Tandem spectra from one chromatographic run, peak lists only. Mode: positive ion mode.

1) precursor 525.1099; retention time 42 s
363.0621, 0.09
291.0386, 0.51
273.0297, 0.14
245.0279, 0.05
237.0289, 0.05
219.0165, 1.00
207.0240, 0.22
201.0041, 0.13
173.0121, 0.18
135.0020, 0.10

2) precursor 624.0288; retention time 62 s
624.0328, 0.03
622.0289, 1.00
558.0153, 0.04
540.0048, 0.11
477.9901, 0.04
475.9939, 0.03
455.9841, 0.03
413.9778, 0.02
393.9725, 0.03

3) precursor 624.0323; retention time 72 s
622.0291, 1.00
558.0165, 0.03
540.0050, 0.11
477.9881, 0.04
475.9927, 0.02
455.9834, 0.02
393.9706, 0.02

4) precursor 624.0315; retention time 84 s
624.0336, 0.03
622.0285, 1.00
558.0131, 0.04
540.0054, 0.11
477.9868, 0.04
475.9920, 0.03
455.9877, 0.03
393.9684, 0.03

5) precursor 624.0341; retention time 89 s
624.0317, 0.03
622.0288, 1.00
558.0137, 0.03
541.0070, 0.02
540.0057, 0.11
477.9898, 0.04
475.9925, 0.02
455.9834, 0.03
393.9714, 0.02

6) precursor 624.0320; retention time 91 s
624.0342, 0.02
622.0291, 1.00
558.0139, 0.04
540.0042, 0.10
477.9889, 0.04
455.9876, 0.02

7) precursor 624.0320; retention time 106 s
624.0330, 0.02
622.0295, 1.00
558.0141, 0.03
540.0062, 0.10
477.9891, 0.04
455.9841, 0.02
413.9734, 0.02
393.9712, 0.02

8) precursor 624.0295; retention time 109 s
624.0334, 0.02
622.0286, 1.00
558.0176, 0.03
540.0056, 0.11
477.9900, 0.04
475.9925, 0.02
455.9919, 0.02

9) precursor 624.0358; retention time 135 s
624.0318, 0.02
622.0290, 1.00
558.0167, 0.04
540.0043, 0.12
477.9891, 0.04
475.9934, 0.03
455.9856, 0.02
415.9726, 0.02
393.9695, 0.02

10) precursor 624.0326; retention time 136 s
622.0286, 1.00
558.0149, 0.04
540.0054, 0.11
477.9879, 0.03
475.9937, 0.03
455.9866, 0.03
393.9697, 0.03

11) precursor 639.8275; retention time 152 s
639.8337, 0.37
613.3140, 0.10
555.2825, 0.12
553.8029, 0.10
496.7628, 1.00
411.7220, 0.25
353.1952, 0.06
319.1965, 0.08
258.1440, 0.15
171.0793, 0.06

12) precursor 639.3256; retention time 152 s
639.3256, 0.50
613.3052, 0.26
555.2774, 0.12
496.7607, 1.00
438.2344, 0.23
411.7266, 0.12
268.1285, 0.09
183.1499, 0.10
174.0579, 0.09
171.0777, 0.11

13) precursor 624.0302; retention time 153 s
624.0317, 0.03
622.0290, 1.00
558.0183, 0.03
540.0054, 0.12
477.9885, 0.03
455.9859, 0.02
413.9742, 0.02
393.9697, 0.02

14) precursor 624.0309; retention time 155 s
622.0295, 1.00
558.0139, 0.02
540.0051, 0.11
477.9900, 0.04
475.9919, 0.02
455.9875, 0.03
415.9700, 0.02
393.9693, 0.03

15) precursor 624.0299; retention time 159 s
624.0304, 0.03
622.0283, 1.00
558.0178, 0.03
540.0052, 0.11
477.9886, 0.03
455.9867, 0.03
393.9669, 0.03

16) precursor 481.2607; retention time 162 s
481.2638, 1.00
454.7307, 0.11
356.0647, 0.09
353.1800, 0.08
253.0833, 0.08
199.1833, 0.15
193.0668, 0.08
169.9854, 0.08
169.0978, 0.08
155.0788, 0.17

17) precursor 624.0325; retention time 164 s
622.0283, 1.00
558.0151, 0.05
540.0040, 0.11
477.9877, 0.05
475.9934, 0.03
393.9681, 0.03

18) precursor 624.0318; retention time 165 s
622.0283, 1.00
558.0157, 0.04
540.0063, 0.11
477.9881, 0.04
475.9921, 0.03
393.9682, 0.03

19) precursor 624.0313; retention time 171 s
622.0289, 1.00
558.0179, 0.04
540.0046, 0.10
477.9869, 0.03
475.9944, 0.02
393.9705, 0.02

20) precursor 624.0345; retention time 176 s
624.0286, 0.03
622.0288, 1.00
558.0156, 0.04
540.0052, 0.11
477.9884, 0.04
393.9709, 0.03

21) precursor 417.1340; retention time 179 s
417.1346, 0.27
213.0957, 0.06
211.0861, 1.00
210.0784, 0.07
207.0548, 0.45
206.0469, 0.14
197.0700, 0.07
194.0459, 0.07
124.0743, 0.07
98.0594, 0.23

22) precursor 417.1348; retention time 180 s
417.1346, 0.20
213.0943, 0.04
212.0929, 0.48
211.0860, 1.00
208.0560, 0.05
207.0552, 0.54
206.0475, 0.18
197.0701, 0.12
124.0751, 0.11
98.0589, 0.36

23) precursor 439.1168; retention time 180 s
439.1158, 1.00
379.2390, 0.05
326.2079, 0.06
324.2262, 0.28
321.2070, 0.06
229.0367, 0.34
211.1433, 0.32
183.1465, 0.09
144.9905, 0.05
116.0689, 0.09

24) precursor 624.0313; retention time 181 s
622.0289, 1.00
558.0163, 0.04
540.0051, 0.11
477.9874, 0.05
475.9949, 0.02
455.9851, 0.02
393.9703, 0.03

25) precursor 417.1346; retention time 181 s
417.1326, 0.19
223.0870, 0.05
212.0927, 0.42
211.0856, 1.00
210.0780, 0.09
209.0535, 0.04
207.0546, 0.52
197.0724, 0.11
124.0727, 0.07
98.0590, 0.33

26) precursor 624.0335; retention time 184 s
622.0294, 1.00
558.0151, 0.03
540.0046, 0.12
477.9868, 0.04
393.9704, 0.02

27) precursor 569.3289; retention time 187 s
554.1966, 0.09
516.7294, 0.09
469.2461, 0.09
468.2380, 0.10
399.0955, 0.10
231.0956, 1.00
228.1679, 0.15
215.0936, 0.08
185.1037, 0.08
140.9758, 0.10

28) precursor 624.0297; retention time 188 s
624.0320, 0.02
622.0289, 1.00
558.0176, 0.03
540.0065, 0.11
477.9911, 0.05
475.9922, 0.02
413.9757, 0.02
393.9705, 0.02

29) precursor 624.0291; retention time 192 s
624.0330, 0.02
622.0286, 1.00
558.0161, 0.04
540.0051, 0.11
477.9872, 0.06
475.9918, 0.02
455.9881, 0.02
393.9697, 0.02

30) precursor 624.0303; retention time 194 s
624.0297, 0.03
622.0284, 1.00
558.0170, 0.03
540.0026, 0.12
477.9872, 0.04
475.9955, 0.02
393.9685, 0.03

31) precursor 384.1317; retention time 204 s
384.1361, 0.08
370.1175, 0.09
366.1255, 0.24
240.9415, 0.06
224.0861, 0.14
223.0862, 1.00
211.0863, 0.56
206.8833, 0.09
149.0622, 0.06
130.0523, 0.07

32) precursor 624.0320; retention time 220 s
624.0313, 0.02
622.0289, 1.00
558.0162, 0.04
540.0046, 0.10
477.9895, 0.03
475.9932, 0.02
393.9691, 0.03

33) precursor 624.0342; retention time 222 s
624.0291, 0.03
622.0288, 1.00
558.0143, 0.04
540.0051, 0.12
477.9862, 0.05
475.9916, 0.03
413.9769, 0.02
393.9699, 0.03

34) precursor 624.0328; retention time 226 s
624.0342, 0.02
622.0291, 1.00
558.0173, 0.03
540.0039, 0.14
477.9879, 0.04
475.9941, 0.02
455.9893, 0.02
393.9691, 0.02

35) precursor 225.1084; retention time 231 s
208.0552, 0.03
207.0565, 0.15
181.0734, 0.09
179.0593, 1.00
152.0515, 0.14
137.0023, 0.03
129.0417, 0.04
119.0447, 0.03
100.9324, 0.03
97.9671, 0.04

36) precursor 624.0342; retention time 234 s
624.0311, 0.03
622.0296, 1.00
558.0170, 0.04
540.0060, 0.12
477.9896, 0.04
475.9919, 0.03
455.9861, 0.03

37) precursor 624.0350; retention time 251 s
624.0297, 0.02
622.0289, 1.00
558.0148, 0.04
540.0054, 0.13
477.9888, 0.04
455.9888, 0.03
413.9761, 0.02

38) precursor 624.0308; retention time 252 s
624.0332, 0.03
622.0298, 1.00
558.0182, 0.04
540.0062, 0.11
477.9890, 0.04
475.9968, 0.03
455.9879, 0.02
393.9694, 0.02

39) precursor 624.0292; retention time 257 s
624.0321, 0.03
622.0289, 1.00
558.0165, 0.04
540.0067, 0.11
477.9886, 0.03
475.9928, 0.02
455.9829, 0.03
413.9733, 0.02
393.9676, 0.03

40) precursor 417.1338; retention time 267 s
417.1343, 0.28
321.2071, 0.09
319.1946, 0.08
295.1288, 0.09
211.0853, 1.00
207.0546, 0.47
194.0427, 0.13
124.0737, 0.16
98.0582, 0.11
96.9956, 0.09

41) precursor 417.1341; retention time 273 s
417.1354, 0.20
403.1150, 0.06
237.0999, 0.06
223.0863, 0.05
212.0927, 0.33
211.0870, 1.00
207.0543, 0.30
197.0685, 0.06
194.0468, 0.05
98.0591, 0.15

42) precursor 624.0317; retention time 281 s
624.0350, 0.02
622.0290, 1.00
558.0153, 0.03
540.0071, 0.12
477.9902, 0.04
475.9945, 0.02
455.9864, 0.02
415.9742, 0.02

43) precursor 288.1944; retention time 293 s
288.1955, 0.11
271.1880, 0.13
270.1848, 1.00
198.0923, 0.15
186.0879, 0.06
184.0760, 0.14
172.0752, 0.39
159.0681, 0.97
151.0068, 0.06
146.0570, 0.05

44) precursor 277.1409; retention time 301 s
274.2741, 1.00
256.2654, 0.19
230.2477, 0.11
212.2363, 0.05
198.9260, 0.03
151.0697, 0.03
106.0850, 0.07
102.0892, 0.09
88.0740, 0.13
70.0641, 0.03

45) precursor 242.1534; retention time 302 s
242.1534, 0.25
198.0913, 0.04
186.0886, 0.06
185.0812, 0.37
184.0752, 1.00
172.0749, 0.14
168.0804, 0.13
159.0671, 0.34
130.0642, 0.02

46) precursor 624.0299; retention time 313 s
622.0286, 1.00
558.0146, 0.04
540.0058, 0.11
477.9885, 0.05
475.9905, 0.02
455.9893, 0.02
393.9707, 0.02

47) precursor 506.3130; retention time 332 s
506.3128, 1.00
504.2929, 0.05
491.2828, 0.06
449.2386, 0.11
295.2243, 0.09
251.1189, 0.06
236.0964, 0.08
212.0919, 0.11
210.0780, 0.30
182.0801, 0.06

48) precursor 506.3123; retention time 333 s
506.3141, 1.00
491.2863, 0.10
449.2462, 0.16
295.2246, 0.09
277.2131, 0.07
250.1111, 0.07
236.0940, 0.18
212.0928, 0.18
210.0789, 0.36
197.0708, 0.10

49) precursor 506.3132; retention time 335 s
506.3128, 1.00
504.3046, 0.05
491.2911, 0.06
449.2465, 0.07
295.2283, 0.07
250.1075, 0.06
236.0930, 0.12
212.0957, 0.16
210.0784, 0.28
197.0680, 0.08

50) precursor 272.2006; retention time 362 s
272.2013, 1.00
270.1853, 0.16
186.0897, 0.06
185.0822, 0.15
184.0755, 0.33
173.0808, 0.06
172.0756, 0.31
168.0803, 0.04
160.0718, 0.09
159.0680, 0.63

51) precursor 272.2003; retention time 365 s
272.2008, 1.00
270.1850, 0.12
186.0896, 0.06
185.0817, 0.14
184.0751, 0.29
172.0751, 0.35
168.0793, 0.02
160.0717, 0.10
159.0676, 0.75
130.0642, 0.02

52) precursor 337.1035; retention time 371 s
337.1028, 1.00
335.2210, 0.09
281.0243, 0.03
279.1880, 0.03
264.2404, 0.02
239.0853, 0.02
219.1385, 0.02
197.1173, 0.03
186.1278, 0.03
93.0687, 0.02

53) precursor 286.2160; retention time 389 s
286.2158, 1.00
284.1992, 0.40
249.1839, 0.05
186.0900, 0.09
184.0745, 0.47
172.0756, 0.29
168.0785, 0.05
160.0736, 0.09
159.0672, 0.93
158.0604, 0.05

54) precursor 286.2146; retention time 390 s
286.2163, 1.00
284.2001, 0.32
268.3031, 0.05
249.1870, 0.07
199.0928, 0.05
197.0472, 0.05
186.0868, 0.14
184.0752, 0.34
172.0751, 0.32
159.0676, 0.84

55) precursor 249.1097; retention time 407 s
247.2471, 0.02
246.2422, 0.04
231.2052, 0.03
194.1245, 0.14
193.1211, 1.00
158.0202, 0.04
149.0315, 0.02
137.0583, 0.10
133.9658, 0.06
97.9908, 0.06

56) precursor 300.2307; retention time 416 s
300.2319, 1.00
298.2157, 0.38
198.0914, 0.04
186.0894, 0.09
185.0813, 0.17
184.0755, 0.32
172.0751, 0.26
168.0796, 0.04
160.0713, 0.05
159.0678, 0.40

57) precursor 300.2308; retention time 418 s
300.2320, 1.00
298.2163, 0.29
228.1379, 0.02
200.1099, 0.01
184.0753, 0.30
172.0753, 0.28
168.0801, 0.07
159.0677, 0.44
145.0507, 0.01
130.0640, 0.02

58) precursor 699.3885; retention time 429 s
699.3915, 0.34
644.0165, 0.04
553.3379, 0.09
503.2424, 0.07
407.2746, 0.17
357.1367, 0.02
315.1045, 0.07
184.0731, 1.00
86.0954, 0.05

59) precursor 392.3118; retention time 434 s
392.3114, 1.00
390.3004, 0.20
319.1935, 0.10
296.1992, 0.10
214.1135, 0.07
191.0121, 0.09
176.8932, 0.11
162.9449, 0.09
149.0227, 0.20
93.0686, 0.08

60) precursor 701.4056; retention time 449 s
701.4069, 0.47
555.3477, 0.09
503.2436, 0.09
409.2924, 0.16
357.1891, 0.03
333.1148, 0.04
315.1052, 0.11
185.0748, 0.05
184.0725, 1.00
124.9978, 0.03

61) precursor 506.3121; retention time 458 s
506.3133, 1.00
491.2911, 0.14
424.1846, 0.12
371.1548, 0.11
295.2342, 0.11
251.1147, 0.11
236.0945, 0.18
212.0935, 0.19
210.0767, 0.11
184.0710, 0.13

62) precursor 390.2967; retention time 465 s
390.2976, 1.00
362.2497, 0.06
313.2108, 0.05
293.1792, 0.06
280.0569, 0.05
207.0289, 0.07
180.9678, 0.05
179.0542, 0.09
149.0215, 0.17
95.0842, 0.08

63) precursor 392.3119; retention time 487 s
352.3980, 0.07
276.1923, 0.27
267.1620, 0.08
262.1781, 1.00
207.1580, 0.08
179.1197, 0.07
162.9439, 0.10
148.0992, 0.07
97.9908, 0.07
94.0223, 0.09

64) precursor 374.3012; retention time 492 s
374.3038, 1.00
343.2176, 0.04
294.0558, 0.11
262.0814, 0.06
239.8237, 0.04
197.0489, 0.05
185.0407, 0.10
170.9889, 0.04
139.0110, 0.04
99.0767, 0.04

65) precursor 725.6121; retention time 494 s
722.5068, 0.02
666.4874, 0.03
375.3069, 0.21
374.3018, 1.00
184.0724, 0.12
146.9781, 0.03

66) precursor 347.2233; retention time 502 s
264.2695, 0.16
184.0733, 0.26
161.0270, 0.13
143.0158, 0.52
133.0301, 0.44
119.0148, 0.10
115.0226, 0.31
105.0009, 0.52
89.0046, 1.00
73.0288, 0.16

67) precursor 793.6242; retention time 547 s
408.3065, 0.12
406.2946, 0.16
266.1713, 0.34
250.1765, 1.00
221.1732, 0.61
204.0880, 0.21
184.0740, 0.60
178.1184, 0.12
164.1029, 0.08
94.0236, 0.09

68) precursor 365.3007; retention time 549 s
365.3016, 1.00
324.3338, 0.13
268.1573, 0.11
255.0961, 0.08
247.1310, 0.07
229.0049, 0.08
216.0414, 0.06
161.1326, 0.09
119.0844, 0.07
92.0572, 0.09

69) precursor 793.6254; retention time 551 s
362.3020, 0.11
266.1728, 0.27
251.1801, 0.15
250.1777, 1.00
222.1778, 0.18
221.1747, 1.00
220.1664, 0.12
206.1509, 0.15
178.1201, 0.12
81.0175, 0.18

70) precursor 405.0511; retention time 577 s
405.0535, 1.00
330.0095, 0.30
328.0126, 0.69
296.0424, 0.11
283.2606, 0.13
261.0731, 0.13
220.9996, 0.12
219.0016, 0.26
185.0425, 0.32
184.0337, 0.15

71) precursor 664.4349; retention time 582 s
664.4368, 1.00
662.4534, 0.11
661.9614, 0.11
653.9314, 0.03
622.0334, 0.06
608.3942, 0.04
210.1162, 0.04
177.1176, 0.03
166.0894, 0.06
144.0750, 0.08

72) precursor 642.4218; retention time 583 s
642.4225, 1.00
640.5817, 0.05
639.9443, 0.05
631.4322, 0.07
283.2601, 0.04
221.1380, 0.04
188.1012, 0.04
166.0886, 0.06
133.0863, 0.05
89.0580, 0.04

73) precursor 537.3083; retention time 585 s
537.3107, 0.35
480.2708, 0.16
479.2635, 0.26
408.7916, 0.18
363.7872, 0.14
299.3059, 0.25
282.2788, 1.00
264.2692, 0.71
260.1613, 0.13
252.2704, 0.12

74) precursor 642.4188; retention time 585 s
642.4247, 1.00
639.9495, 0.05
631.4409, 0.07
283.2654, 0.10
264.2679, 0.04
210.1154, 0.08
204.0847, 0.05
144.0768, 0.12
133.0849, 0.08
89.0574, 0.04

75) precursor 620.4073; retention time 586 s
620.4120, 1.00
618.4437, 0.08
617.9330, 0.06
617.5845, 0.05
616.5856, 0.10
540.0048, 0.09
210.1156, 0.04
177.1114, 0.05
166.0878, 0.05
133.0851, 0.09

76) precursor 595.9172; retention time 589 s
594.4055, 0.39
593.5994, 0.42
592.3185, 0.48
327.3388, 0.64
221.1383, 0.41
188.1030, 0.67
177.1117, 0.73
144.0772, 0.50
133.0843, 1.00
89.0591, 1.00

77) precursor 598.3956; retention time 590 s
598.3967, 1.00
596.6097, 0.04
596.4147, 0.04
596.2891, 0.04
595.9162, 0.05
587.4029, 0.03
210.1196, 0.04
188.1026, 0.06
166.0897, 0.05
89.0581, 0.06

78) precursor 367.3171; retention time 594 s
367.3172, 0.57
324.3243, 0.11
295.0568, 0.12
294.0535, 1.00
185.0414, 0.25
139.1316, 0.06
121.0566, 0.06
111.0037, 0.07
77.0354, 0.05
60.0782, 0.12

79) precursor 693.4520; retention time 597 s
693.4530, 1.00
691.5033, 0.09
689.4923, 0.04
505.3466, 0.12
437.2105, 0.09
227.1274, 0.05
211.0886, 0.04
184.0710, 0.11
171.1002, 0.06
159.1181, 0.05

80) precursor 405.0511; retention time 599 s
405.0548, 1.00
330.0092, 0.35
328.0140, 0.84
298.0369, 0.09
283.2642, 0.08
262.0735, 0.07
221.0013, 0.13
219.0037, 0.19
185.0404, 0.29
111.1173, 0.07

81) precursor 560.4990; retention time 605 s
560.5022, 1.00
558.5020, 0.03
546.5211, 0.05
457.2798, 0.03
401.2181, 0.03
309.3253, 0.04
282.2796, 0.23
265.2708, 0.11
264.2680, 0.71
252.2650, 0.10

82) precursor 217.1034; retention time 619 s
217.1036, 1.00
215.1280, 0.04
214.2525, 0.10
185.1315, 0.05
172.1227, 0.04
165.1280, 0.05
156.1748, 0.34
135.9258, 0.08
98.1013, 0.04
83.0849, 0.09

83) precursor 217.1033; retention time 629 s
217.1033, 1.00
215.1256, 0.29
214.2488, 0.07
214.1218, 0.07
157.1606, 0.35
156.1729, 0.34
139.1460, 0.11
133.9301, 0.13
86.0944, 0.06
83.0845, 0.17

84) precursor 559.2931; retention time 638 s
559.2946, 1.00
557.4373, 0.07
557.1196, 0.02
539.3148, 0.02
538.3162, 0.02
310.3079, 0.14
301.2120, 0.07
282.2803, 0.13
281.2973, 0.02
264.2684, 0.09

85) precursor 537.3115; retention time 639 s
537.3146, 0.69
467.2325, 0.70
408.7872, 0.15
397.1557, 0.49
363.7881, 0.15
327.0777, 0.52
299.3061, 0.33
284.2942, 0.24
282.2779, 1.00
264.2682, 0.18

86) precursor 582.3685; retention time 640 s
539.3225, 0.09
538.3159, 0.37
537.3126, 1.00
468.2377, 0.19
467.2339, 0.59
398.1600, 0.10
397.1567, 0.55
327.0765, 0.25
301.2138, 0.16
282.2799, 0.08

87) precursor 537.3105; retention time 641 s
537.3116, 0.33
468.2426, 0.13
453.7874, 0.11
397.1555, 0.26
327.0790, 0.25
318.7910, 0.30
311.2965, 0.16
299.3074, 0.33
282.2796, 1.00
264.2677, 0.14

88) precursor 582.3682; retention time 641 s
580.5921, 0.08
579.6650, 0.08
578.6597, 0.08
538.3175, 0.29
537.3123, 1.00
467.2344, 0.42
397.1577, 0.29
327.0785, 0.19
301.2144, 0.66
282.2810, 0.10

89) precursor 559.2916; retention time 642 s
559.2935, 0.62
557.4459, 0.28
556.1329, 0.12
538.3275, 0.06
310.3083, 0.16
301.2129, 1.00
282.2803, 0.33
281.2892, 0.13
264.2661, 0.14
211.0864, 0.11

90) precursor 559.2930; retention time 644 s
559.2949, 0.39
557.4415, 0.17
557.1282, 0.11
556.1335, 0.12
310.3125, 0.18
302.2179, 0.23
301.2137, 1.00
282.2775, 0.29
264.2668, 0.19
210.0798, 0.07

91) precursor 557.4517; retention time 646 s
555.1289, 0.55
554.4105, 0.09
553.6403, 0.20
537.3134, 0.09
479.0919, 0.10
467.2355, 0.10
397.1533, 0.08
301.2129, 1.00
210.0802, 0.09
105.0673, 0.07

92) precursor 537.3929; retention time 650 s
537.3937, 1.00
535.5115, 0.04
535.3201, 0.02
534.5055, 0.02
534.4091, 0.03
453.7840, 0.18
451.7879, 0.06
299.3049, 0.11
282.2827, 0.06
281.2938, 0.04

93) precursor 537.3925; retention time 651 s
537.3945, 1.00
535.2678, 0.03
453.7849, 0.05
408.7846, 0.07
363.7868, 0.12
318.7900, 0.08
311.2959, 0.08
299.3018, 0.10
282.2775, 0.40
256.2619, 0.11

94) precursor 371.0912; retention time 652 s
371.0923, 0.34
369.4268, 0.41
368.4241, 1.00
325.3280, 0.03
296.0527, 0.09
294.0536, 0.43
262.0818, 0.06
217.0130, 0.04
185.0409, 0.41
152.0612, 0.03

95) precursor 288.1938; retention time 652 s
288.1945, 1.00
286.1809, 0.32
284.3302, 0.08
201.0738, 0.04
188.0706, 0.21
186.0544, 0.34
175.0622, 0.79
174.0537, 0.10
147.0685, 0.12
146.0590, 0.04

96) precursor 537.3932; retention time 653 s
537.3942, 1.00
453.7870, 0.07
363.7887, 0.05
318.7892, 0.07
311.2936, 0.08
299.3032, 0.09
286.1795, 0.08
283.2823, 0.08
282.2779, 0.33
256.2633, 0.04

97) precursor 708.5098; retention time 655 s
705.4727, 0.10
663.4509, 0.82
647.4219, 0.14
607.3884, 1.00
591.3499, 0.08
551.3278, 0.88
537.3950, 0.14
495.2657, 0.82
439.2065, 0.22
184.0761, 0.10

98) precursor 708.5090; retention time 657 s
663.4523, 0.88
609.4011, 0.08
608.3937, 0.44
607.3896, 0.90
591.3574, 0.08
552.3319, 0.43
551.3266, 1.00
496.2686, 0.25
495.2664, 0.95
439.2039, 0.22

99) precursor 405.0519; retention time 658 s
405.0544, 0.98
330.0115, 0.41
328.0137, 1.00
296.0420, 0.15
283.2649, 0.08
250.9757, 0.09
220.9989, 0.14
219.0029, 0.19
186.0460, 0.13
185.0414, 0.46

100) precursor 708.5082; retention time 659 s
708.5158, 0.04
705.3818, 0.03
664.4580, 0.51
663.4515, 0.72
607.3903, 1.00
551.3282, 0.96
495.2660, 0.90
439.2066, 0.19
383.1422, 0.04
147.1153, 0.03

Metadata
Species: Pseudomonas aeruginosa
Mass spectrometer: impact
Medium: SCFM1 with 0.5% porcine gastric mucin
Strain: PAO1
Time: 72 h
Project: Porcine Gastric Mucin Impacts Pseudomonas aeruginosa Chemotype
